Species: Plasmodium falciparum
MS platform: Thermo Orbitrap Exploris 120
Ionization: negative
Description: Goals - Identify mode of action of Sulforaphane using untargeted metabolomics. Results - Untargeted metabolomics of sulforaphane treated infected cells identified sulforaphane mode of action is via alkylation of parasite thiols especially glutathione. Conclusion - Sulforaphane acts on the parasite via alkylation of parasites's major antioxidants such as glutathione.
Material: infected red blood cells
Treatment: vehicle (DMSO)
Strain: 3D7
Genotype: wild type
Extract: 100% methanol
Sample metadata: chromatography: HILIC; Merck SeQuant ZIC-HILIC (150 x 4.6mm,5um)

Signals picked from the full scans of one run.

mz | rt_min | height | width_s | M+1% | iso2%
93.020 | 14.17 | 7.2e4 | 41 | - | -
220.887 | 14.19 | 5.3e5 | 11 | - | -
398.792 | 14.19 | 1.4e5 | 9 | - | -
480.737 | 14.19 | 1.2e5 | 9 | - | -
278.852 | 14.19 | 9.9e4 | 10 | - | -
451.349 | 14.19 | 7.4e4 | 23 | - | -
276.854 | 14.20 | 4.5e5 | 10 | - | -
453.336 | 14.20 | 3.5e5 | 68 | - | -
139.975 | 14.20 | 3.0e5 | 5 | - | -
360.797 | 14.20 | 1.2e5 | 11 | - | -
272.838 | 14.20 | 9.6e4 | 14 | - | -
103.004 | 14.20 | 6.8e4 | 42 | - | -
358.799 | 14.22 | 3.7e5 | 12 | - | -
414.766 | 14.22 | 2.2e5 | 12 | - | -
451.308 | 14.22 | 7.0e4 | 60 | - | -
320.843 | 14.22 | 6.9e4 | 11 | - | -
569.265 | 14.23 | 2.5e5 | 3 | - | -
165.041 | 14.23 | 1.8e5 | 37 | - | -
458.756 | 14.23 | 9.0e4 | 11 | - | -
416.764 | 14.23 | 8.2e4 | 12 | - | -
498.710 | 14.23 | 8.2e4 | 14 | - | -
496.712 | 14.26 | 2.1e5 | 15 | - | -
596.669 | 14.26 | 9.8e4 | 14 | - | -
399.250 | 14.26 | 9.0e4 | 88 | 40 | -
634.624 | 14.29 | 7.5e4 | 14 | - | -
154.062 | 14.32 | 6.5e4 | 70 | - | -
451.312 | 14.34 | 7.9e4 | 16 | - | -
643.641 | 14.40 | 1.1e5 | 23 | - | -
713.597 | 14.40 | 1.0e5 | 23 | - | -
725.620 | 14.42 | 9.2e4 | 16 | - | -
662.619 | 14.42 | 8.3e4 | 20 | - | -
836.599 | 14.42 | 7.4e4 | 27 | - | -
762.576 | 14.42 | 7.1e4 | 5 | - | -
575.685 | 14.43 | 1.5e5 | 20 | - | -
594.663 | 14.43 | 1.1e5 | 24 | 49 | -
119.002 | 14.43 | 9.9e4 | 25 | - | -
570.650 | 14.43 | 7.5e4 | 24 | - | -
874.555 | 14.43 | 7.2e4 | 24 | 56 | -
121.041 | 14.45 | 1.3e5 | 44 | - | -
392.784 | 14.45 | 1.1e5 | 28 | - | -
